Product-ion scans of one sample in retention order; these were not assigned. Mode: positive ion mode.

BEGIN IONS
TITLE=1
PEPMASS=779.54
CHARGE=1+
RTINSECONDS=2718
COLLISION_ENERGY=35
500.51 100
518.24 91
735.37 26
519.50 18
743.38 13
638.40 12
761.45 12
501.58 11
429.07 10
698.64 9
END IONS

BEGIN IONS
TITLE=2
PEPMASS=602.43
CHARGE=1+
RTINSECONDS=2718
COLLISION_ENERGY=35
584.49 100
583.76 35
510.31 30
221.23 21
492.45 21
566.45 13
394.30 13
222.20 10
509.27 10
393.13 8
END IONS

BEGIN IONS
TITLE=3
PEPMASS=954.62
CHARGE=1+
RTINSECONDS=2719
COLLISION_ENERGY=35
791.73 100
783.41 99
336.35 88
715.15 76
318.06 51
862.20 48
727.26 45
923.52 39
602.31 34
672.69 32
END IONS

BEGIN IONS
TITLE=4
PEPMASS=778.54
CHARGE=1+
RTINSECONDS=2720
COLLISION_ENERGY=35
500.28 100
518.35 46
461.33 9
495.45 9
343.18 6
760.85 6
369.64 4
472.86 4
585.69 3
444.05 3
END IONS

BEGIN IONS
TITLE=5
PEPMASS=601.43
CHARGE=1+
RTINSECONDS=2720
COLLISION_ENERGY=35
583.34 100
509.32 36
565.37 22
221.19 22
491.36 19
393.38 14
287.23 9
207.24 8
301.32 7
209.30 6
END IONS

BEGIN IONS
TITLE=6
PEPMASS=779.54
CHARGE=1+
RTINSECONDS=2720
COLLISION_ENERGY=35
500.33 100
518.28 65
501.32 44
724.22 12
419.09 11
757.37 9
712.77 6
367.60 6
642.33 6
519.24 6
END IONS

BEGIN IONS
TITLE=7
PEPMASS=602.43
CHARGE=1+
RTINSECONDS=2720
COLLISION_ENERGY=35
584.46 100
510.45 26
492.32 20
221.20 17
566.22 14
583.73 13
509.41 12
222.27 12
394.34 11
287.29 7
END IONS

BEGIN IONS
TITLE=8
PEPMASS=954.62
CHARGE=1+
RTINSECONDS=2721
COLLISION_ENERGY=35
910.98 100
509.60 78
677.15 77
630.17 76
937.39 75
506.58 66
908.35 40
612.15 39
864.22 35
654.44 20
END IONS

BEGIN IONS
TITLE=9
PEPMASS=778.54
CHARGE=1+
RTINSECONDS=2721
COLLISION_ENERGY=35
500.46 100
518.33 36
319.06 15
619.73 12
595.35 12
637.46 9
243.25 9
616.36 6
651.49 5
719.44 4
END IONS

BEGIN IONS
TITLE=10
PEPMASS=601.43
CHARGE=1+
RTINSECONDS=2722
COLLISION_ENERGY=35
583.33 100
509.31 33
491.26 27
221.23 22
393.26 14
565.36 10
287.19 7
209.27 6
375.32 6
207.29 5
END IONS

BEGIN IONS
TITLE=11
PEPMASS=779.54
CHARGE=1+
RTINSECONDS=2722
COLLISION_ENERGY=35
500.28 100
518.39 40
701.30 12
501.28 11
519.40 9
605.17 9
587.27 7
317.35 6
494.80 6
637.50 5
END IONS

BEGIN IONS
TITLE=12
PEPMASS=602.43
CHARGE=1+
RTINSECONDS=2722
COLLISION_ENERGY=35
584.38 100
510.29 33
221.12 22
583.63 21
492.35 19
566.42 14
509.20 11
222.31 9
394.25 9
491.59 8
END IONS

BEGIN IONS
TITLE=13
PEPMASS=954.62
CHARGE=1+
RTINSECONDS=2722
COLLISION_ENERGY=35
676.20 100
768.47 73
613.48 69
803.10 50
632.36 36
583.38 35
781.17 19
END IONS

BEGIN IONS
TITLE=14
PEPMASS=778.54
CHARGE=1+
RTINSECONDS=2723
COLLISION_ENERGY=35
500.37 100
518.07 55
427.19 24
419.53 23
518.70 18
614.38 15
335.23 11
639.62 11
681.66 8
441.10 6
END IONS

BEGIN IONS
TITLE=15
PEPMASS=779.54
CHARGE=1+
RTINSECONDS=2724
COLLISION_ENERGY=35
500.42 100
501.33 32
518.63 20
550.36 18
498.24 17
519.26 17
743.15 16
600.66 11
736.10 9
698.43 9
END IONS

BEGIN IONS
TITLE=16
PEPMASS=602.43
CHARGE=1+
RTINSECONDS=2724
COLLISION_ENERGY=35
584.41 100
583.74 35
510.28 33
221.27 24
492.37 20
566.59 13
394.32 10
393.39 10
491.32 10
222.17 10
END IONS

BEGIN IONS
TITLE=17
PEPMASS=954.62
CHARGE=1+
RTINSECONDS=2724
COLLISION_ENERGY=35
578.17 100
348.04 71
922.52 41
926.40 38
694.26 35
765.31 34
837.17 19
END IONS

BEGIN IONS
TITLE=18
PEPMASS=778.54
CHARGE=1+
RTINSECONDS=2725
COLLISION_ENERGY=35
500.35 100
518.08 26
756.06 15
484.33 9
595.15 6
406.59 6
496.17 5
760.27 3
443.90 2
END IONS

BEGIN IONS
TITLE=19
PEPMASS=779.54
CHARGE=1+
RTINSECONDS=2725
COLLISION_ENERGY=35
501.45 100
500.52 97
519.45 39
518.31 39
638.53 26
617.79 20
320.52 16
738.21 15
666.29 14
445.58 10
END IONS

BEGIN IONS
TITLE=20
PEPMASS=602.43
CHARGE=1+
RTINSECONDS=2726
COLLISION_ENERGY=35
584.36 100
510.35 26
221.17 23
492.32 22
583.41 12
222.19 10
566.35 10
509.44 7
394.19 6
393.16 6
END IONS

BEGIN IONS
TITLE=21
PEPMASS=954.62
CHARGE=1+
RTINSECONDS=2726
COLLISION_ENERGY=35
840.44 100
630.99 72
721.19 70
502.60 53
END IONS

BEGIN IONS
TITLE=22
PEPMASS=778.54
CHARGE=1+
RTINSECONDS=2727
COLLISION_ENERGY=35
500.11 100
518.11 87
742.56 27
760.31 17
245.38 16
601.67 11
593.38 11
618.31 10
520.14 8
735.47 8
END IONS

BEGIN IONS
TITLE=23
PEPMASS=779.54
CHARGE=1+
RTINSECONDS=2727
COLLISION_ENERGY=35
500.35 100
518.42 79
501.42 56
519.63 44
595.62 15
667.66 11
364.20 8
596.51 6
444.00 5
586.19 4
END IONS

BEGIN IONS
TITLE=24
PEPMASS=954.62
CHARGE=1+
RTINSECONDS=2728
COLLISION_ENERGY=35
918.77 100
643.18 70
613.43 68
630.53 35
862.24 23
791.25 17
432.23 10
END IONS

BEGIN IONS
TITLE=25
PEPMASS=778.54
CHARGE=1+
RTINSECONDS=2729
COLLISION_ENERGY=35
500.28 100
518.51 39
683.47 22
349.20 11
719.35 9
615.47 9
621.31 8
552.76 7
693.27 7
442.35 6
END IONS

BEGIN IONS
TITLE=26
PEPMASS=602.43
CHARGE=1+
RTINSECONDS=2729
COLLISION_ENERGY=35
584.38 100
510.40 31
583.56 25
221.14 24
492.36 19
566.45 12
509.28 11
394.39 10
301.27 8
491.32 8
END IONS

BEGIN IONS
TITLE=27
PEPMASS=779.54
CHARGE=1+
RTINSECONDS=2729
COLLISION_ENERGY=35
500.38 100
518.18 44
501.38 24
701.25 16
735.36 16
364.55 11
595.12 10
554.22 10
678.41 7
522.61 6
END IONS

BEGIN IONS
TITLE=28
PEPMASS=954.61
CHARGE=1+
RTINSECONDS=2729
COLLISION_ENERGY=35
556.51 100
864.47 58
792.56 46
575.38 23
528.00 11
936.93 10
END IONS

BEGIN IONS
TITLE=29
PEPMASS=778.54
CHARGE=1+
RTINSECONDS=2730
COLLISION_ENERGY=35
500.28 100
518.28 83
369.59 10
724.49 9
703.08 7
561.55 7
477.46 6
758.72 6
584.06 5
760.39 5
END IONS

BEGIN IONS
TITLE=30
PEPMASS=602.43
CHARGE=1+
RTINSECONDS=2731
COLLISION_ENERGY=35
584.35 100
510.30 35
583.34 30
221.18 27
492.43 22
509.31 17
566.37 15
394.31 10
222.20 9
393.35 8
END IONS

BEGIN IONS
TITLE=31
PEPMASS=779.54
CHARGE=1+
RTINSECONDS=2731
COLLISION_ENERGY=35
500.29 100
518.22 71
519.32 53
501.47 41
595.51 23
596.40 21
638.08 18
469.06 14
701.45 12
540.14 11
END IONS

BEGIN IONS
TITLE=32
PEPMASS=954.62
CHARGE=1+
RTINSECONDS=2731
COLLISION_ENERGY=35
864.31 100
939.02 88
600.40 47
502.22 28
595.60 22
END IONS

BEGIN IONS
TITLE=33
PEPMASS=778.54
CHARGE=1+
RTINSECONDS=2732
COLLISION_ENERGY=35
500.28 100
518.26 54
574.50 19
372.53 17
446.88 14
637.45 13
505.59 13
761.50 7
446.20 7
337.38 5
END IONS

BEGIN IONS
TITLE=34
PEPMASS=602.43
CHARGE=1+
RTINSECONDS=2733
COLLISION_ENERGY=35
584.42 100
510.34 36
492.46 19
221.24 17
583.60 13
566.48 11
301.32 9
222.11 9
394.29 9
287.30 8
END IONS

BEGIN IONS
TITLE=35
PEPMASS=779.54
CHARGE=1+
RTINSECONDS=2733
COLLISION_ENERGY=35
500.38 100
518.28 91
501.41 65
596.29 54
519.42 40
667.68 16
307.57 12
638.46 10
270.13 10
444.26 9
END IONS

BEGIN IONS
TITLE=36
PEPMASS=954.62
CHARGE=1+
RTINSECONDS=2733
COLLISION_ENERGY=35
908.55 100
936.29 100
895.62 85
END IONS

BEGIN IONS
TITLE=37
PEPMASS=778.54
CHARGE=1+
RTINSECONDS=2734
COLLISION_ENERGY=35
518.29 100
500.28 99
281.16 17
476.15 14
567.54 13
637.49 12
735.34 8
599.46 8
759.18 5
626.02 5
END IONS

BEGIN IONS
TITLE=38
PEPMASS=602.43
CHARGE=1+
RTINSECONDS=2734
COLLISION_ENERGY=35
584.39 100
583.75 38
510.36 37
221.06 21
492.41 20
566.37 18
222.23 11
509.32 11
491.42 10
394.34 9
END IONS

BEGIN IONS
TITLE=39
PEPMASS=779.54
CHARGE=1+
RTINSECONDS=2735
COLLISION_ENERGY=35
500.31 100
518.33 37
501.27 12
552.33 8
735.47 8
671.47 7
638.57 7
617.34 6
720.38 6
661.54 6
END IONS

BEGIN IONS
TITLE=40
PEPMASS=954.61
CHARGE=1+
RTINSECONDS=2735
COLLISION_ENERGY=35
891.23 100
938.97 100
877.26 71
895.01 69
500.36 69
643.54 38
629.97 37
560.61 31
575.33 23
770.56 14
END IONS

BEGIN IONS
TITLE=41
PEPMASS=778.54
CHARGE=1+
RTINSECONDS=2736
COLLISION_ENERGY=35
500.33 100
518.34 39
553.67 21
760.21 14
595.36 11
759.54 8
728.05 5
749.65 4
282.83 3
446.84 3
END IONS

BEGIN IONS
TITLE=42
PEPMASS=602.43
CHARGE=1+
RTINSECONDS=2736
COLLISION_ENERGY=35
584.51 100
583.70 33
510.43 31
492.36 23
221.19 23
509.60 14
394.34 14
566.40 13
222.22 12
302.30 8
END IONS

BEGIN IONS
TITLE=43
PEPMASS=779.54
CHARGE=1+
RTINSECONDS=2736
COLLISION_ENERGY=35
500.25 100
518.22 51
501.47 26
519.44 12
547.67 12
743.21 10
637.18 9
595.42 8
243.44 7
441.24 7
END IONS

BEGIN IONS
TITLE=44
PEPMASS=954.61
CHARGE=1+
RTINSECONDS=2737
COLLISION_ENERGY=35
575.06 100
639.96 86
936.40 83
815.30 50
919.23 48
882.29 40
760.41 35
918.36 30
927.25 27
674.43 25
END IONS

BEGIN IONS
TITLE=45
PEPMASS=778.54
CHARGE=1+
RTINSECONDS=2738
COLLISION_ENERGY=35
500.36 100
521.36 65
613.68 60
742.26 53
483.53 34
637.57 28
667.94 23
731.11 20
467.31 14
381.22 14
END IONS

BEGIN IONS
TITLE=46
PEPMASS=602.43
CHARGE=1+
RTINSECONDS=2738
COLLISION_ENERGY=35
584.42 100
510.32 33
492.42 23
583.52 21
221.10 21
509.41 14
566.43 14
394.34 12
222.19 9
491.32 7
END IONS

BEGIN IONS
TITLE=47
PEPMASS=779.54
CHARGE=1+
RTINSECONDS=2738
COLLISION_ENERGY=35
500.33 100
518.38 56
519.45 37
501.41 35
585.25 11
595.37 10
596.57 9
760.97 7
719.51 6
735.96 6
END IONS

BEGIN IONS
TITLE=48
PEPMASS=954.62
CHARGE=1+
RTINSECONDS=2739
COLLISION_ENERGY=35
838.04 100
359.13 82
737.58 73
864.31 64
753.57 52
908.38 38
936.34 30
869.36 26
792.48 14
501.39 11
END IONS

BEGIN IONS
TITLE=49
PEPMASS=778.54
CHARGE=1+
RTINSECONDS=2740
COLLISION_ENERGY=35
500.33 100
518.14 64
659.12 40
311.57 15
719.22 11
593.21 9
588.45 9
383.69 8
747.04 7
610.32 5
END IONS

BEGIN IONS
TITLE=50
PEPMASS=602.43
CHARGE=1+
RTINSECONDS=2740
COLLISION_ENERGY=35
584.32 100
510.45 22
492.47 18
221.15 17
566.28 15
393.32 8
222.30 7
394.21 7
509.66 6
301.24 6
END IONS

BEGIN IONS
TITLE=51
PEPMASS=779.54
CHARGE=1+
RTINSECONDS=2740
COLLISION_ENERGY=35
518.20 100
500.46 91
501.32 37
647.40 22
761.22 20
617.45 19
637.43 19
373.09 14
442.55 13
470.37 12
END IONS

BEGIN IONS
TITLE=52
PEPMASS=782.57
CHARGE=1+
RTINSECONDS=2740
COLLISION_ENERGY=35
641.34 100
502.45 71
736.58 64
542.83 64
520.39 63
504.36 48
694.19 36
518.40 33
500.57 31
331.41 30
END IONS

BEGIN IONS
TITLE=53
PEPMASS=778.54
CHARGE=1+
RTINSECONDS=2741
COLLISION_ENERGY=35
500.30 100
518.04 37
518.65 20
614.94 19
595.71 17
757.01 17
718.91 16
522.10 16
616.58 15
467.70 14
END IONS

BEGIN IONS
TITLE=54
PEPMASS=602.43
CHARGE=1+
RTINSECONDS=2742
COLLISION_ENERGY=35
584.44 100
583.83 56
510.35 44
221.21 29
492.33 24
566.51 18
394.28 14
509.25 13
222.20 11
301.17 10
END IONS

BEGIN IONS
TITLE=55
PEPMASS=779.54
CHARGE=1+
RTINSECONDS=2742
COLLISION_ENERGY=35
500.25 100
518.35 71
501.37 31
519.39 16
638.39 7
548.84 6
595.62 6
761.74 6
760.25 5
455.19 5
END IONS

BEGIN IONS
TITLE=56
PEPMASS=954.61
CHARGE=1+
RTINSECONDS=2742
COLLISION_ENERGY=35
850.57 100
END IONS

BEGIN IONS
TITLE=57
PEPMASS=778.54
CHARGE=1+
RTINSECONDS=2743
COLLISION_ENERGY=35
500.48 100
518.30 34
658.39 14
525.34 11
760.60 10
719.61 9
229.32 5
441.46 5
727.89 5
487.11 5
END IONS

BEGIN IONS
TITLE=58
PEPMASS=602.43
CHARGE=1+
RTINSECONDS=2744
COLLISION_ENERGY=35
584.33 100
510.38 35
492.36 18
566.32 18
221.24 16
509.26 12
394.29 9
222.26 9
583.39 8
393.28 8
END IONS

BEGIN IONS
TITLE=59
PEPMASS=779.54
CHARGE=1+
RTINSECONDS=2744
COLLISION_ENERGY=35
500.29 100
518.38 72
501.28 44
553.34 35
595.26 18
701.48 15
735.69 10
625.65 10
519.23 10
760.86 7
END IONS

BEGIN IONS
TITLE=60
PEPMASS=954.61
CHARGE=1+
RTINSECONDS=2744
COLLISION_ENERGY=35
889.09 100
595.59 75
908.72 55
680.67 44
675.31 12
825.45 11
END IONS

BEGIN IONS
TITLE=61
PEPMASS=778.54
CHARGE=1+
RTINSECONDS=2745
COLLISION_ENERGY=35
500.35 100
518.20 50
342.51 15
595.39 15
760.35 8
759.35 7
661.57 7
599.39 7
615.40 6
326.09 6
END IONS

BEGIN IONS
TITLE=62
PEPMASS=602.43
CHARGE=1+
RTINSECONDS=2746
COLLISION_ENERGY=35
584.39 100
510.41 26
583.68 20
492.34 19
221.19 15
394.37 13
222.24 11
509.43 9
566.40 9
393.29 8
END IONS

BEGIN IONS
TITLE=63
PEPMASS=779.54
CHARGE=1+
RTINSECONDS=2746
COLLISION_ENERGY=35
500.44 100
518.54 64
501.32 54
700.87 51
519.36 38
613.30 30
599.61 29
511.96 28
338.60 27
638.13 26
END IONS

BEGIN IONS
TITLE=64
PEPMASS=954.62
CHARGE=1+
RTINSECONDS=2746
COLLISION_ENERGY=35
930.14 100
677.38 67
613.35 53
806.57 44
792.25 41
596.11 38
894.94 34
676.35 33
562.77 22
703.72 16
END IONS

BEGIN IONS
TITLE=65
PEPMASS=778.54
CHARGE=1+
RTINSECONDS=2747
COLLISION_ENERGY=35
500.31 100
518.41 66
521.72 13
761.07 13
682.60 12
493.10 10
760.31 9
742.05 7
340.48 6
351.40 6
END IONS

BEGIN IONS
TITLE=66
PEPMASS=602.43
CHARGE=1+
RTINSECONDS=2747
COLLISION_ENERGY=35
584.53 100
510.41 49
583.92 46
492.36 24
221.14 24
566.47 16
222.14 13
393.29 12
509.31 11
394.29 10
END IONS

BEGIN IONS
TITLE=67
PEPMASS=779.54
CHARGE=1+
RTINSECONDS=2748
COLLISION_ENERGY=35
500.27 100
518.30 53
595.53 22
501.31 22
761.50 15
666.02 10
519.58 10
532.98 9
637.82 9
617.75 8
END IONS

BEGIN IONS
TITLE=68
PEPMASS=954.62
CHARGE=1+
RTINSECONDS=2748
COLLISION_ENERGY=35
936.51 100
317.07 39
807.34 38
311.06 33
892.71 15
641.57 12
END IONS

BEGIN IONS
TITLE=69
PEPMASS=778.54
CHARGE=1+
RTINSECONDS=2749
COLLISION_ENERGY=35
500.33 100
518.29 66
595.47 35
477.32 19
357.07 16
409.23 14
350.29 12
637.43 12
662.43 9
505.04 8
END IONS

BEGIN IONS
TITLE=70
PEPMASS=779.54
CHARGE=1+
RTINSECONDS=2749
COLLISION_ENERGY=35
500.57 100
518.35 48
501.37 44
569.36 27
661.11 20
701.39 19
458.59 17
522.57 15
744.56 14
686.75 14
END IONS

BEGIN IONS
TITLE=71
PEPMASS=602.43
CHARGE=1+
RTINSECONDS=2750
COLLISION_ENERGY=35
584.30 100
510.23 32
221.10 20
492.41 17
566.37 16
222.16 13
394.37 11
393.36 7
491.42 7
376.29 6
END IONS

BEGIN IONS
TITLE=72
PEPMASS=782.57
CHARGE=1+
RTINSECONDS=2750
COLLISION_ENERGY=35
764.07 100
502.24 72
504.55 54
640.86 53
500.36 40
619.37 33
520.42 30
519.27 27
694.24 25
626.36 21
END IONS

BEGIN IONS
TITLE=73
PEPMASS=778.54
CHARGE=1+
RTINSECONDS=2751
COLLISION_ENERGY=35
500.23 100
518.06 80
462.22 15
595.40 14
583.41 14
605.57 13
760.19 12
521.48 12
623.30 10
380.14 9
END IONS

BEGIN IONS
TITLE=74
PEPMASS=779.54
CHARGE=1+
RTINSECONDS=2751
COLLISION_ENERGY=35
500.35 100
518.43 34
519.34 31
501.30 27
625.17 9
658.24 6
585.30 5
720.36 5
541.95 4
659.05 4
END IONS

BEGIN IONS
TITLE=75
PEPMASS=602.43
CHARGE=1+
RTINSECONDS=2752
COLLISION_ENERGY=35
584.31 100
510.43 23
221.24 17
492.30 15
394.29 13
222.24 11
301.28 7
566.24 7
376.20 7
491.24 6
END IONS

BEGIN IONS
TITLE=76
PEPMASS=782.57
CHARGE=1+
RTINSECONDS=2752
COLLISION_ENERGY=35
641.46 100
520.37 66
504.19 49
502.22 48
643.12 43
772.87 40
500.53 36
764.38 29
707.84 28
557.32 27
END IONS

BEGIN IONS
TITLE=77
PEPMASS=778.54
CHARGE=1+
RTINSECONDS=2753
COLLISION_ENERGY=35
500.28 100
518.17 39
742.54 24
604.00 18
339.37 16
732.63 15
289.37 13
644.84 12
501.77 12
478.16 12
END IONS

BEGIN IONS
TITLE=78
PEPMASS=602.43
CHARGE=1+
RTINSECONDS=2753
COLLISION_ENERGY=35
584.38 100
510.29 31
492.40 23
221.22 13
566.35 12
394.30 10
222.22 10
509.18 8
393.29 7
491.57 6
END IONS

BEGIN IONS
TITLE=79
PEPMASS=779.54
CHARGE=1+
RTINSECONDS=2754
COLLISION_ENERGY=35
500.40 100
518.29 50
502.86 35
519.44 26
501.71 25
735.32 21
617.31 17
553.89 15
595.48 12
499.62 12
END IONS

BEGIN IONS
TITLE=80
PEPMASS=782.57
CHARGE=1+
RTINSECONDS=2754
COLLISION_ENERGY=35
764.22 100
630.30 75
392.57 53
641.26 35
737.12 34
319.18 29
699.40 27
504.29 23
528.30 22
503.62 22
END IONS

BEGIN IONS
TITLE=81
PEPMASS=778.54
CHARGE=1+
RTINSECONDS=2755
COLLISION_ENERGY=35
500.41 100
518.30 49
317.48 31
490.21 25
335.19 24
637.31 15
281.14 14
735.22 11
741.13 7
585.56 7
END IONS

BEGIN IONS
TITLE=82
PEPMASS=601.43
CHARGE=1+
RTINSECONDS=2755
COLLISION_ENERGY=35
583.37 100
509.32 39
221.22 30
491.35 24
565.39 16
393.19 14
301.33 9
375.29 8
237.18 7
207.14 7
END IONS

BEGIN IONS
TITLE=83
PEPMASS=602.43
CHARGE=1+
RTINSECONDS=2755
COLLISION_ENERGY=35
584.39 100
510.23 26
492.34 16
566.40 13
221.20 10
394.36 8
509.28 7
393.58 7
491.37 7
222.21 7
END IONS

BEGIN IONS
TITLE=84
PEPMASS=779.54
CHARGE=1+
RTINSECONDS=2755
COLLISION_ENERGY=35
500.30 100
518.15 52
519.07 40
501.20 28
488.67 18
720.46 12
461.37 12
743.37 8
595.31 8
527.04 8
END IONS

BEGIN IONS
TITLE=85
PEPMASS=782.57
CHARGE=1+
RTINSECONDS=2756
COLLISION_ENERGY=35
764.29 100
481.86 60
520.12 53
502.33 53
641.36 51
387.19 46
736.34 35
500.21 33
728.25 28
518.42 27
END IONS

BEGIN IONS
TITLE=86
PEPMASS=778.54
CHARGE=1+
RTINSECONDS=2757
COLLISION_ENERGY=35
500.33 100
518.30 40
746.25 23
719.04 20
636.99 19
735.36 18
285.31 16
761.34 16
390.97 13
315.31 9
END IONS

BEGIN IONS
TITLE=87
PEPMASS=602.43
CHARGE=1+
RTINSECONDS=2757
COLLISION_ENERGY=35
584.34 100
492.35 24
510.30 21
221.30 14
566.24 13
509.27 10
394.41 9
393.33 7
491.32 7
222.21 6
END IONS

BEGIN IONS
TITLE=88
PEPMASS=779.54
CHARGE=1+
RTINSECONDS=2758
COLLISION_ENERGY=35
500.45 100
518.36 89
501.37 37
658.51 33
299.26 24
631.10 19
519.29 17
637.39 15
454.16 15
580.18 14
END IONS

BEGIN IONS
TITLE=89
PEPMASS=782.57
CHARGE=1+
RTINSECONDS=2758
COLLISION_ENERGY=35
502.43 100
553.55 77
518.28 72
504.14 71
736.60 56
482.23 54
599.51 46
500.30 44
764.64 40
695.17 37
END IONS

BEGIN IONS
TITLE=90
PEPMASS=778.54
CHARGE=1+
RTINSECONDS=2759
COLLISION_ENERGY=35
518.39 100
500.47 55
554.41 49
742.29 29
585.40 24
493.44 16
345.27 15
615.39 13
621.47 13
639.45 12
END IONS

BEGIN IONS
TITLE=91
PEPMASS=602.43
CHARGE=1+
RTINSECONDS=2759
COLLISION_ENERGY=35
584.40 100
510.33 24
492.35 18
221.21 17
566.47 16
394.33 12
222.20 9
509.24 7
393.34 6
376.02 5
END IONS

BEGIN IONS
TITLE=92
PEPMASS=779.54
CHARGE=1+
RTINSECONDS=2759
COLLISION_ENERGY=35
500.24 100
518.55 53
501.43 40
610.42 19
743.59 13
595.55 12
630.37 11
761.32 11
497.93 11
583.20 11
END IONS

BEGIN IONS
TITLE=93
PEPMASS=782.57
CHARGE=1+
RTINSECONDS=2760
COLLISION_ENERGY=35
570.52 100
502.34 95
764.45 88
641.46 79
554.87 58
762.49 54
504.29 51
672.33 45
737.48 40
753.60 36
END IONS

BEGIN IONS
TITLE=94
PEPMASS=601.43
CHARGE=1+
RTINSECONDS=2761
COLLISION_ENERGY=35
583.32 100
509.35 37
221.20 25
491.31 20
393.30 15
287.26 10
565.29 9
207.30 9
301.34 7
203.23 6
END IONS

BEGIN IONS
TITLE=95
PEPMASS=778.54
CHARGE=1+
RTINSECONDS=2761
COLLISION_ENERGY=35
500.34 100
638.79 55
745.40 29
262.62 26
518.29 26
281.42 21
762.14 21
585.70 19
615.31 17
730.90 15
END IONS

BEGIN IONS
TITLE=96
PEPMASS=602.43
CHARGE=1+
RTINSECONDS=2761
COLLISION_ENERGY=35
584.34 100
510.33 25
492.47 19
221.12 17
566.44 14
394.28 8
491.43 7
222.24 6
286.20 6
300.85 5
END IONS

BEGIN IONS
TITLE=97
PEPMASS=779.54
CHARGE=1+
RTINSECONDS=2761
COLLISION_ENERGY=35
735.11 100
518.51 82
500.40 72
679.20 65
761.42 63
658.41 57
453.48 41
638.61 33
523.47 27
726.92 26
END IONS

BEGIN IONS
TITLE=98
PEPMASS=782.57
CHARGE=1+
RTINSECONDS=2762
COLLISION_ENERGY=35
500.17 100
588.89 90
708.59 64
504.23 54
502.40 50
641.72 44
385.23 43
715.28 30
530.13 29
764.39 28
END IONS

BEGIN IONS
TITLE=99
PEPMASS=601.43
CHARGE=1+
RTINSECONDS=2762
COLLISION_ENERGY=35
583.29 100
509.39 36
491.38 25
221.24 25
565.39 16
393.31 15
300.87 10
527.39 7
375.37 7
287.25 6
END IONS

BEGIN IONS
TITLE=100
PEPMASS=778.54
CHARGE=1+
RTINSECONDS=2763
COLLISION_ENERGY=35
500.25 100
518.26 84
760.24 32
624.71 28
467.30 21
537.61 21
567.65 21
746.94 19
639.63 15
665.69 14
END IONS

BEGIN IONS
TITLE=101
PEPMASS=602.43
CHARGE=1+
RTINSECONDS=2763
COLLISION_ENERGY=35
584.24 100
510.40 22
221.18 20
566.45 17
492.45 16
394.38 9
287.20 8
491.64 7
222.25 6
301.29 6
END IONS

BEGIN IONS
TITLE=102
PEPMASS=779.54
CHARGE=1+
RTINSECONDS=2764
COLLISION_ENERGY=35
500.50 100
720.61 61
761.25 46
453.08 38
617.43 37
518.21 30
501.41 24
519.33 24
469.05 23
368.00 17
END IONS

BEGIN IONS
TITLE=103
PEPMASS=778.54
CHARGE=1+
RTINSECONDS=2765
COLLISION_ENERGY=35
500.26 100
518.46 77
389.56 33
754.92 33
590.90 33
606.50 31
359.18 28
605.28 28
475.45 27
569.36 27
END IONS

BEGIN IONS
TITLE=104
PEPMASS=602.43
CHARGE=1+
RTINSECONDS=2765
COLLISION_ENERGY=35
584.30 100
510.25 26
492.45 26
221.22 17
566.42 15
394.31 12
222.14 10
509.28 8
286.29 7
301.36 7
END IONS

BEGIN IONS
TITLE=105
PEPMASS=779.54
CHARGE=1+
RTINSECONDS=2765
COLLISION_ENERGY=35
500.27 100
518.32 71
761.23 54
719.41 48
519.47 30
743.28 29
307.33 26
762.21 25
760.44 23
595.40 19
END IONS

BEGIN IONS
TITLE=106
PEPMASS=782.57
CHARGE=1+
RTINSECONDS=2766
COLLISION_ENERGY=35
641.33 100
502.40 85
500.40 77
520.30 70
620.15 33
392.69 30
433.01 29
605.47 29
504.37 28
639.62 27
END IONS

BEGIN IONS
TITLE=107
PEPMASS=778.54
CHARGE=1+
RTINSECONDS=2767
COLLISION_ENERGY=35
500.39 100
518.36 37
760.48 22
746.39 19
735.33 18
441.11 15
648.20 15
567.27 15
600.51 12
425.10 12
END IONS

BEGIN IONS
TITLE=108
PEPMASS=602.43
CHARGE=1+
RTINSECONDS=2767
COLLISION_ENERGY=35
584.26 100
510.29 26
221.21 20
491.80 12
492.52 12
393.30 11
222.25 9
394.30 8
566.16 6
301.25 5
END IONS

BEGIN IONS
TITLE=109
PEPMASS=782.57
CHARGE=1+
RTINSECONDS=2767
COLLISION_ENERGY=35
751.49 100
641.40 74
739.28 55
518.28 51
520.07 48
763.88 43
708.54 40
572.17 39
555.58 33
502.35 33
END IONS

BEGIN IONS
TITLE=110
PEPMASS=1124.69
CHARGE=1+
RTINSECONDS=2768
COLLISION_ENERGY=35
1066.50 100
1106.61 24
995.64 6
1038.55 4
1096.68 3
864.63 2
1067.56 2
949.57 1
END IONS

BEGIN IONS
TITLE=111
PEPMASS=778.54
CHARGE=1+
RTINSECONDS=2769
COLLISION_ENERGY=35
500.30 100
518.22 56
531.35 40
522.21 39
759.99 38
481.32 35
654.97 30
640.13 26
732.83 23
649.44 22
END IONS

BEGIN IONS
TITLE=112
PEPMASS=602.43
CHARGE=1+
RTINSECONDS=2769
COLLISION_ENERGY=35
584.42 100
510.38 33
583.82 25
492.40 23
221.22 20
509.64 15
566.28 12
394.25 11
222.21 10
491.26 8
END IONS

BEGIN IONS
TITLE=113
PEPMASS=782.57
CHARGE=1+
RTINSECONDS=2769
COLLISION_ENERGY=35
504.50 100
500.09 89
643.49 60
452.15 60
641.33 57
518.19 52
502.46 51
571.63 42
620.57 41
765.07 39
END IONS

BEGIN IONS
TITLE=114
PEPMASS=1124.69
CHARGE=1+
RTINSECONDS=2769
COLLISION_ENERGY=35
1066.55 100
1106.63 24
995.51 8
1038.62 4
1096.80 2
1062.75 1
1067.61 1
899.48 1
949.62 1
864.49 1
END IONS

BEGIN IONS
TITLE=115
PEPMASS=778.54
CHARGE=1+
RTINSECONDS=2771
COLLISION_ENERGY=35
500.16 100
518.29 88
666.91 24
595.90 15
251.08 12
759.37 12
658.81 11
425.26 11
306.91 11
394.82 11
END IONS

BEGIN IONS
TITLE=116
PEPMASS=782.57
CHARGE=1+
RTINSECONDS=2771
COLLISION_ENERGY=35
549.35 100
764.21 89
641.77 76
641.06 73
610.21 71
387.38 71
500.29 64
763.52 59
384.21 56
723.54 56
END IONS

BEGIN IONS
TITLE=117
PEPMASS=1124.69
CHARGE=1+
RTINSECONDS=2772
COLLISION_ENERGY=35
1066.54 100
1106.67 23
995.67 6
1038.54 4
1096.67 3
864.52 2
1106.06 2
1067.65 2
899.61 2
994.77 2
END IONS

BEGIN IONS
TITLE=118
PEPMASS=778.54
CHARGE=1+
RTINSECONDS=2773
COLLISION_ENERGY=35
500.28 100
518.06 39
760.45 24
567.44 14
553.39 11
595.59 10
583.23 9
507.31 9
509.39 6
299.91 6
END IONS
